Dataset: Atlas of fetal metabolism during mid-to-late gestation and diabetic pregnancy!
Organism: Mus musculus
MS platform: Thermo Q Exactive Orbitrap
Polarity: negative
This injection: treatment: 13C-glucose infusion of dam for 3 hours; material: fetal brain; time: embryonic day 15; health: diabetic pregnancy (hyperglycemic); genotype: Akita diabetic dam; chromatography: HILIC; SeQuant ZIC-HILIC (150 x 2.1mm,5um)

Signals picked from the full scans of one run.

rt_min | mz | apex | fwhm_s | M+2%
4.37 | 339.0488 | 4.0e4 | 13 | -
4.37 | 215.0912 | 2.5e4 | 50 | -
4.37 | 230.9850 | 2.4e4 | 141 | -
4.37 | 343.0618 | 2.1e4 | 48 | -
4.37 | 93.0450 | 2.0e4 | 13 | -
4.37 | 301.1392 | 1.8e4 | 19 | -
4.42 | 374.1552 | 1.4e5 | 19 | -
4.42 | 182.9711 | 9.1e4 | 318 | -
4.42 | 130.0688 | 8.5e4 | 16 | -
4.42 | 182.8957 | 8.2e4 | 57 | -
4.42 | 130.0460 | 7.9e4 | 41 | -
4.42 | 461.1502 | 7.9e4 | 19 | -
4.42 | 130.0901 | 6.9e4 | 38 | -
4.42 | 481.1913 | 4.7e4 | 38 | -
4.42 | 217.0509 | 4.6e4 | 23 | -
4.42 | 398.0861 | 4.4e4 | 16 | -
4.42 | 253.0852 | 4.3e4 | 110 | -
4.42 | 304.0512 | 4.0e4 | 22 | -
4.42 | 158.0806 | 3.8e4 | 47 | -
4.42 | 151.9794 | 3.0e4 | 13 | -
4.42 | 342.0120 | 2.8e4 | 19 | -
4.42 | 197.0041 | 2.8e4 | 26 | -
4.42 | 239.0638 | 2.1e4 | 25 | -
4.42 | 132.0924 | 2.0e4 | 32 | -
4.42 | 160.9478 | 1.9e4 | 47 | -
4.48 | 130.0403 | 1.8e5 | 10 | -
4.48 | 207.0760 | 1.4e5 | 29 | -
4.48 | 169.0160 | 9.3e4 | 22 | -
4.48 | 130.0920 | 7.0e4 | 29 | -
4.48 | 184.0712 | 4.1e4 | 38 | -
4.48 | 153.0002 | 3.2e4 | 19 | -
4.48 | 370.0906 | 2.6e4 | 16 | -
4.48 | 130.1061 | 2.4e4 | 28 | -
4.48 | 158.1252 | 1.8e4 | 141 | -
4.48 | 446.1759 | 1.8e4 | 16 | -
4.53 | 220.0916 | 2.2e5 | 32 | -
4.53 | 193.0702 | 2.0e5 | 32 | -
4.53 | 301.9992 | 7.6e4 | 32 | -
4.53 | 322.1129 | 6.0e4 | 35 | -
4.53 | 264.0728 | 5.1e4 | 25 | -
4.53 | 196.0713 | 4.7e4 | 32 | -
4.53 | 131.0827 | 4.0e4 | 41 | -
4.53 | 150.0156 | 3.6e4 | 28 | -
4.53 | 142.0856 | 3.3e4 | 41 | -
4.53 | 197.0207 | 3.0e4 | 29 | -
4.53 | 130.0653 | 2.9e4 | 32 | -
4.53 | 393.0703 | 2.6e4 | 16 | -
4.53 | 201.1117 | 2.4e4 | 35 | -
4.53 | 173.9827 | 2.4e4 | 25 | -
4.53 | 130.0936 | 1.9e4 | 25 | -
4.53 | 159.0760 | 1.7e4 | 16 | -
4.58 | 130.1017 | 1.2e5 | 32 | -
4.58 | 130.1255 | 1.2e5 | 16 | -
4.58 | 235.9523 | 1.1e5 | 22 | -
4.58 | 280.0772 | 1.1e5 | 16 | -
4.58 | 308.0721 | 1.0e5 | 16 | -
4.58 | 146.9643 | 1.0e5 | 12 | -
4.58 | 270.1008 | 8.7e4 | 32 | -
4.58 | 411.1251 | 6.6e4 | 35 | -
4.58 | 220.1177 | 4.1e4 | 35 | -
4.58 | 131.0437 | 4.1e4 | 32 | -
4.58 | 128.0492 | 3.4e4 | 25 | -
4.58 | 273.0752 | 3.2e4 | 19 | -
4.58 | 128.0724 | 3.1e4 | 25 | -
4.58 | 231.0974 | 2.8e4 | 25 | -
4.58 | 267.0822 | 2.8e4 | 13 | -
4.58 | 339.1214 | 2.7e4 | 28 | -
4.58 | 386.1189 | 2.6e4 | 29 | -
4.58 | 185.0916 | 2.6e4 | 41 | -
4.58 | 205.0891 | 2.5e4 | 47 | -
4.58 | 447.2075 | 2.3e4 | 28 | -
4.58 | 281.0977 | 2.2e4 | 22 | -
4.58 | 305.1353 | 2.1e4 | 29 | -
4.58 | 122.0313 | 1.9e4 | 97 | -
4.58 | 152.0087 | 1.8e4 | 22 | -
4.58 | 254.2477 | 1.8e4 | 74 | -
4.58 | 350.0962 | 1.7e4 | 16 | -
4.58 | 175.0598 | 1.6e4 | 22 | -
4.58 | 152.0338 | 1.3e4 | 16 | -
4.64 | 264.1078 | 2.1e5 | 32 | 22
4.64 | 236.0036 | 1.2e5 | 31 | -
4.64 | 348.0897 | 8.1e4 | 35 | -
4.64 | 300.1187 | 3.0e4 | 19 | -
4.64 | 444.1968 | 2.7e4 | 22 | -
4.64 | 253.0302 | 2.2e4 | 16 | -
4.64 | 147.0646 | 1.7e4 | 19 | -
4.64 | 127.0748 | 1.3e4 | 25 | -
4.69 | 158.1170 | 2.1e5 | 35 | 20
4.69 | 310.0953 | 1.3e5 | 35 | 13
4.69 | 176.0550 | 9.8e4 | 32 | -
4.69 | 130.1041 | 6.9e4 | 13 | -
4.69 | 280.0848 | 5.8e4 | 35 | -
4.69 | 286.0896 | 2.5e4 | 44 | -
4.69 | 256.0581 | 2.0e4 | 25 | -
4.69 | 130.0129 | 1.9e4 | 28 | -
4.69 | 222.0983 | 1.9e4 | 22 | -
4.69 | 302.0503 | 1.5e4 | 22 | -
4.74 | 202.1071 | 2.5e5 | 38 | 17
4.74 | 253.0489 | 1.4e5 | 28 | -
4.74 | 130.0695 | 1.3e5 | 28 | -
4.74 | 157.0150 | 1.2e5 | 25 | -
4.74 | 182.9340 | 1.1e5 | 75 | -
4.74 | 388.0983 | 5.1e4 | 19 | -
4.74 | 250.0669 | 4.7e4 | 22 | -
4.74 | 127.0497 | 4.2e4 | 22 | -
4.74 | 158.0182 | 4.0e4 | 25 | -
4.74 | 142.9944 | 2.6e4 | 41 | -
4.74 | 130.0961 | 2.4e4 | 25 | -
4.74 | 182.0479 | 2.3e4 | 19 | -
4.74 | 215.1024 | 2.1e4 | 32 | -
4.74 | 361.1490 | 1.8e4 | 112 | -
4.74 | 113.0592 | 1.5e4 | 31 | -
4.74 | 139.0497 | 1.4e4 | 15 | -
4.79 | 146.0629 | 8.0e4 | 28 | -
4.79 | 148.0610 | 4.9e4 | 19 | -
4.79 | 184.0965 | 4.7e4 | 31 | -
4.79 | 113.0251 | 3.6e4 | 32 | -
4.79 | 284.0810 | 3.3e4 | 16 | -
4.79 | 189.0867 | 3.3e4 | 22 | -
4.79 | 137.0259 | 2.7e4 | 141 | -
4.79 | 296.0722 | 2.5e4 | 19 | -
4.79 | 182.9796 | 2.3e4 | 128 | -
4.79 | 102.0625 | 2.2e4 | 137 | -
4.79 | 246.1082 | 2.0e4 | 19 | -
4.79 | 227.0911 | 1.8e4 | 50 | -
4.79 | 233.0200 | 1.7e4 | 12 | -
4.79 | 168.0569 | 1.6e4 | 28 | -
4.84 | 150.0379 | 2.1e5 | 25 | -
4.84 | 390.1139 | 1.2e5 | 22 | 67
4.84 | 146.0910 | 9.4e4 | 16 | -
4.84 | 248.0764 | 7.3e4 | 47 | -
4.84 | 390.1324 | 7.2e4 | 34 | -
4.84 | 188.0348 | 7.1e4 | 22 | -
4.84 | 244.0305 | 6.3e4 | 19 | -
4.84 | 148.0900 | 5.3e4 | 13 | -
4.84 | 82.0283 | 4.6e4 | 25 | -
4.84 | 198.0532 | 4.4e4 | 22 | -
4.84 | 209.0401 | 4.0e4 | 19 | -
4.84 | 319.0756 | 3.8e4 | 16 | -
4.84 | 182.9736 | 3.7e4 | 163 | -
4.84 | 148.0363 | 3.7e4 | 22 | -
4.84 | 232.0249 | 3.4e4 | 16 | -
4.84 | 146.0521 | 2.9e4 | 15 | -
4.84 | 166.1097 | 2.8e4 | 169 | -
4.84 | 231.0222 | 2.4e4 | 19 | -
4.84 | 418.1813 | 2.2e4 | 62 | -
4.84 | 317.0776 | 2.0e4 | 13 | -
4.84 | 359.1300 | 2.0e4 | 16 | -
4.84 | 80.0102 | 1.8e4 | 90 | -
4.84 | 210.9847 | 1.5e4 | 19 | -
4.84 | 134.9715 | 1.3e4 | 16 | -
4.89 | 74.0232 | 1.7e5 | 22 | -
4.89 | 322.0074 | 1.2e5 | 22 | -
4.89 | 278.1234 | 1.1e5 | 31 | -
4.89 | 293.0980 | 9.2e4 | 19 | -
4.89 | 104.0337 | 6.6e4 | 22 | -
4.89 | 210.0428 | 5.8e4 | 25 | -
4.89 | 148.0224 | 5.5e4 | 19 | -
4.89 | 291.0823 | 4.9e4 | 22 | -
4.89 | 139.0132 | 4.6e4 | 25 | -
4.89 | 100.0388 | 4.6e4 | 28 | -
4.89 | 320.0608 | 4.5e4 | 22 | -
4.89 | 168.0263 | 4.4e4 | 22 | -
4.89 | 317.0992 | 3.6e4 | 25 | -
4.89 | 284.1435 | 3.4e4 | 22 | -
4.89 | 283.1324 | 3.4e4 | 28 | -
4.89 | 357.1323 | 2.7e4 | 22 | -
4.89 | 337.0869 | 2.3e4 | 31 | -
4.89 | 184.9673 | 2.0e4 | 28 | -
4.89 | 70.0283 | 1.8e4 | 15 | -
4.95 | 98.0232 | 1.0e5 | 40 | -
4.95 | 320.0097 | 9.7e4 | 22 | -
4.95 | 126.9034 | 7.1e4 | 18 | -
4.95 | 146.0396 | 6.4e4 | 22 | -
4.95 | 176.0007 | 5.2e4 | 22 | -
4.95 | 182.0113 | 5.1e4 | 25 | -
4.95 | 317.9940 | 4.2e4 | 25 | -
4.95 | 406.1965 | 4.0e4 | 16 | -
4.95 | 134.0265 | 3.6e4 | 21 | -
4.95 | 216.0977 | 3.0e4 | 18 | -
4.95 | 147.0415 | 2.9e4 | 15 | -
4.95 | 84.0438 | 2.4e4 | 15 | -
4.95 | 334.1240 | 2.3e4 | 13 | -
4.95 | 145.0603 | 2.1e4 | 25 | -
4.95 | 384.1509 | 2.0e4 | 12 | -
4.95 | 120.0367 | 1.9e4 | 47 | -
4.95 | 199.0962 | 1.9e4 | 34 | -
4.95 | 384.1760 | 1.6e4 | 13 | -
5.00 | 225.0632 | 2.0e5 | 18 | -
5.00 | 320.1601 | 1.6e5 | 18 | -
5.00 | 414.1689 | 1.2e5 | 18 | -
5.00 | 145.9987 | 5.7e4 | 19 | -
5.00 | 209.0225 | 4.2e4 | 18 | -
5.00 | 265.0560 | 3.7e4 | 18 | -
5.00 | 404.1659 | 3.7e4 | 46 | -
5.00 | 134.0807 | 3.2e4 | 28 | -
5.00 | 369.0592 | 2.9e4 | 12 | -
5.00 | 206.0761 | 2.8e4 | 15 | -
5.00 | 124.9530 | 2.7e4 | 15 | -
5.00 | 337.0428 | 2.7e4 | 21 | -
5.00 | 242.1021 | 2.6e4 | 182 | -
5.00 | 266.0619 | 2.1e4 | 19 | -
5.05 | 185.0204 | 8.3e4 | 24 | -
5.05 | 298.9553 | 7.7e4 | 15 | -
5.05 | 180.0321 | 5.1e4 | 24 | -
5.05 | 130.0494 | 4.7e4 | 49 | -
5.05 | 116.0489 | 3.5e4 | 24 | -
5.05 | 329.0647 | 3.5e4 | 15 | -
5.05 | 230.1023 | 2.7e4 | 40 | -
5.05 | 241.0373 | 2.7e4 | 21 | -
5.05 | 125.9893 | 2.3e4 | 21 | -
5.05 | 226.9528 | 1.8e4 | 56 | -
5.10 | 346.0893 | 1.8e5 | 15 | -
5.10 | 425.1080 | 1.2e5 | 21 | -
5.10 | 155.0445 | 1.0e5 | 21 | -
5.10 | 387.1157 | 8.1e4 | 12 | -
5.10 | 99.0071 | 5.9e4 | 53 | -
5.10 | 316.1153 | 5.3e4 | 50 | -
5.10 | 315.0377 | 4.1e4 | 15 | -
5.10 | 338.0717 | 3.9e4 | 18 | -
5.10 | 299.0065 | 3.9e4 | 21 | -
5.10 | 368.0711 | 3.5e4 | 15 | -
5.10 | 203.0488 | 3.2e4 | 18 | -
5.10 | 124.9741 | 3.0e4 | 18 | -
5.10 | 184.9510 | 2.9e4 | 47 | -
5.10 | 182.9458 | 2.7e4 | 68 | -
5.10 | 203.0712 | 2.4e4 | 21 | -
5.10 | 459.1730 | 2.2e4 | 12 | -
5.10 | 226.0377 | 1.9e4 | 15 | -
5.10 | 77.0130 | 1.6e4 | 78 | -
5.15 | 344.0737 | 2.5e5 | 15 | -
5.15 | 199.0045 | 1.8e5 | 40 | -
5.15 | 403.1105 | 1.6e5 | 15 | -
5.15 | 259.1289 | 1.2e5 | 34 | -
5.15 | 182.9873 | 9.3e4 | 58 | -
5.15 | 154.0493 | 7.0e4 | 27 | -
5.15 | 392.0774 | 5.5e4 | 22 | -
5.15 | 347.0168 | 5.2e4 | 21 | -
5.15 | 467.1164 | 5.0e4 | 18 | -
5.15 | 437.1675 | 3.8e4 | 18 | -
5.15 | 355.0896 | 3.7e4 | 12 | -
5.15 | 516.1591 | 2.9e4 | 12 | -
5.15 | 448.1205 | 2.5e4 | 15 | -
5.15 | 447.0896 | 2.4e4 | 15 | -
5.15 | 204.0786 | 2.2e4 | 24 | -
5.15 | 282.2791 | 1.6e4 | 37 | -
5.15 | 185.0555 | 1.5e4 | 28 | -
5.20 | 325.0349 | 2.6e5 | 18 | -
5.20 | 315.0015 | 2.3e5 | 22 | -
5.20 | 407.0668 | 2.1e5 | 18 | -
5.20 | 373.0526 | 1.1e5 | 34 | -
5.20 | 236.9922 | 4.7e4 | 31 | -
5.20 | 78.9570 | 4.4e4 | 31 | -
5.20 | 437.0376 | 4.2e4 | 21 | -
5.20 | 224.0366 | 3.4e4 | 28 | -
5.20 | 363.0689 | 3.0e4 | 15 | -
5.20 | 425.0776 | 2.6e4 | 15 | -
5.25 | 198.9599 | 1.8e5 | 15 | -
5.25 | 317.0169 | 1.8e5 | 21 | -
5.25 | 621.1072 | 1.6e5 | 21 | -
5.25 | 225.0327 | 1.3e5 | 30 | -
5.25 | 80.9728 | 1.2e5 | 28 | -
5.25 | 477.0579 | 8.3e4 | 18 | -
5.25 | 503.0542 | 8.0e4 | 21 | -
5.25 | 265.0085 | 7.8e4 | 34 | -
5.25 | 302.0138 | 7.4e4 | 31 | -
5.25 | 199.0734 | 7.3e4 | 28 | -
5.25 | 406.0707 | 6.1e4 | 18 | -
5.25 | 357.0689 | 6.0e4 | 21 | -
5.25 | 422.1417 | 5.7e4 | 27 | -
5.25 | 158.0272 | 5.4e4 | 34 | -
5.25 | 121.0490 | 5.3e4 | 27 | -
5.25 | 203.0293 | 4.3e4 | 18 | -
5.25 | 293.1131 | 3.9e4 | 27 | -
5.25 | 336.0849 | 3.8e4 | 18 | -
5.25 | 629.0932 | 3.3e4 | 18 | -
5.25 | 94.9913 | 2.8e4 | 59 | -
5.25 | 511.0398 | 2.7e4 | 21 | -
5.25 | 493.0211 | 2.4e4 | 15 | -
5.25 | 277.0137 | 2.3e4 | 21 | -
5.25 | 254.9940 | 2.1e4 | 24 | -
5.25 | 305.0004 | 1.9e4 | 21 | -
5.25 | 323.0192 | 1.9e4 | 15 | -
5.25 | 243.1450 | 1.7e4 | 15 | -
5.25 | 118.0210 | 1.7e4 | 24 | -
5.25 | 381.9877 | 1.7e4 | 24 | -
5.25 | 110.0595 | 1.6e4 | 37 | -
5.25 | 514.0968 | 1.6e4 | 25 | -
5.30 | 199.0286 | 2.5e5 | 24 | -
5.30 | 199.1107 | 2.1e5 | 25 | -
5.30 | 199.0080 | 1.9e5 | 34 | -
5.30 | 192.0320 | 1.9e5 | 49 | -
5.30 | 157.0239 | 1.8e5 | 34 | -
5.30 | 399.0498 | 1.2e5 | 18 | -
5.30 | 182.9544 | 9.4e4 | 94 | -
5.30 | 610.1677 | 7.0e4 | 24 | -
5.30 | 298.9620 | 6.8e4 | 15 | -
5.30 | 443.0447 | 6.1e4 | 27 | -
5.30 | 199.0214 | 5.9e4 | 27 | -
5.30 | 450.9782 | 5.7e4 | 37 | -
5.30 | 199.0561 | 5.0e4 | 18 | -
5.30 | 643.0891 | 4.8e4 | 21 | -
5.30 | 632.1501 | 4.8e4 | 24 | -
5.30 | 429.0483 | 4.1e4 | 24 | -
5.30 | 381.0660 | 2.4e4 | 15 | -
5.30 | 324.9920 | 2.3e4 | 21 | -
5.30 | 399.0012 | 2.3e4 | 12 | -
5.30 | 297.0133 | 2.1e4 | 21 | -
5.30 | 502.0578 | 2.1e4 | 18 | -
5.30 | 173.0805 | 1.7e4 | 68 | -
5.35 | 381.0295 | 2.0e5 | 25 | -
5.35 | 99.0070 | 1.4e5 | 15 | -
5.35 | 391.0313 | 9.6e4 | 15 | -
5.35 | 183.0288 | 9.6e4 | 55 | -
5.35 | 191.0883 | 7.7e4 | 25 | -
5.35 | 190.9874 | 5.8e4 | 15 | -
5.35 | 129.0335 | 4.6e4 | 15 | -
5.35 | 413.0450 | 4.3e4 | 22 | -
5.35 | 379.0140 | 3.8e4 | 56 | -
5.35 | 129.0568 | 3.7e4 | 28 | -
5.35 | 359.0744 | 3.7e4 | 37 | -
5.35 | 398.0525 | 3.3e4 | 18 | -
5.35 | 409.0733 | 3.1e4 | 21 | -
5.35 | 261.0050 | 2.9e4 | 31 | -
5.35 | 191.0073 | 2.9e4 | 59 | -
5.35 | 166.0211 | 2.8e4 | 134 | -
5.35 | 411.0291 | 2.5e4 | 30 | -
5.35 | 159.0309 | 2.4e4 | 25 | -
5.35 | 414.1248 | 2.1e4 | 12 | -
5.35 | 129.0136 | 1.9e4 | 25 | -
5.35 | 495.0363 | 1.8e4 | 15 | -
5.35 | 391.1472 | 1.7e4 | 12 | -
5.41 | 380.9871 | 1.0e5 | 37 | -
5.41 | 442.1215 | 6.7e4 | 19 | -
5.41 | 110.0343 | 5.1e4 | 28 | -
5.41 | 388.0799 | 5.0e4 | 30 | -
5.41 | 113.0340 | 4.6e4 | 34 | -
5.41 | 261.0111 | 4.4e4 | 34 | -
5.41 | 373.1002 | 4.3e4 | 18 | -
5.41 | 363.1046 | 2.9e4 | 19 | -
5.41 | 217.0146 | 2.5e4 | 28 | -
5.41 | 379.9907 | 2.4e4 | 31 | -
5.41 | 127.0748 | 1.9e4 | 35 | -
5.41 | 603.0134 | 1.9e4 | 12 | -
5.41 | 172.9968 | 1.5e4 | 21 | -
5.41 | 185.1534 | 1.5e4 | 44 | -
5.41 | 219.0761 | 1.4e4 | 25 | -
5.46 | 146.0806 | 2.3e5 | 28 | -
5.46 | 173.0552 | 2.3e5 | 28 | -
5.46 | 372.9692 | 2.3e5 | 50 | -
5.46 | 390.0787 | 1.5e5 | 34 | -
5.46 | 199.0475 | 1.5e5 | 34 | -
5.46 | 198.9633 | 1.2e5 | 30 | -
5.46 | 182.8983 | 8.0e4 | 19 | -
5.46 | 420.1260 | 7.8e4 | 34 | -
5.46 | 190.9495 | 6.6e4 | 15 | -
5.46 | 191.0111 | 5.4e4 | 41 | -
5.46 | 393.1152 | 5.2e4 | 22 | -
5.46 | 191.0254 | 4.5e4 | 56 | -
5.46 | 159.0280 | 3.2e4 | 31 | -
5.46 | 279.0974 | 3.2e4 | 28 | -
5.46 | 129.0226 | 2.9e4 | 41 | -
5.46 | 349.0509 | 2.6e4 | 25 | -
5.46 | 171.0398 | 2.4e4 | 78 | -
5.46 | 296.9891 | 2.0e4 | 38 | -
5.46 | 326.9825 | 1.9e4 | 21 | -
5.46 | 286.9903 | 1.8e4 | 24 | -
5.46 | 236.0586 | 1.7e4 | 15 | -
5.46 | 156.1013 | 1.5e4 | 59 | -
5.46 | 276.1078 | 1.4e4 | 15 | -
5.51 | 85.0279 | 2.1e5 | 122 | -
5.51 | 171.0648 | 1.4e5 | 34 | -
5.51 | 351.0697 | 1.1e5 | 18 | -
5.51 | 116.0565 | 9.6e4 | 19 | -
5.51 | 190.9905 | 9.2e4 | 25 | -
5.51 | 187.0959 | 6.5e4 | 25 | -
5.51 | 371.9729 | 6.1e4 | 50 | -
5.51 | 199.0633 | 5.9e4 | 25 | -
5.51 | 199.1082 | 5.1e4 | 16 | -
5.51 | 191.0444 | 4.3e4 | 22 | -
5.51 | 433.1920 | 3.7e4 | 28 | -
5.51 | 129.0127 | 3.4e4 | 32 | -
5.51 | 116.0737 | 3.2e4 | 25 | -
5.51 | 412.1079 | 3.0e4 | 34 | -
5.51 | 164.9535 | 2.3e4 | 131 | -
5.51 | 453.1644 | 2.3e4 | 22 | -
5.51 | 216.0976 | 1.9e4 | 12 | -
5.51 | 109.0390 | 1.7e4 | 31 | -
5.51 | 94.9821 | 1.6e4 | 55 | -
5.51 | 116.0868 | 1.4e4 | 12 | -
5.51 | 216.0137 | 1.4e4 | 25 | -
5.56 | 152.9942 | 2.4e5 | 25 | -
5.56 | 376.1168 | 1.5e5 | 25 | -
5.56 | 182.9365 | 1.2e5 | 28 | -
5.56 | 435.0874 | 1.0e5 | 25 | -
5.56 | 433.1210 | 6.8e4 | 22 | -
5.56 | 264.0591 | 5.2e4 | 28 | -
5.56 | 129.0013 | 5.1e4 | 28 | -
5.56 | 184.9314 | 3.8e4 | 75 | -
5.56 | 343.0518 | 3.7e4 | 22 | -
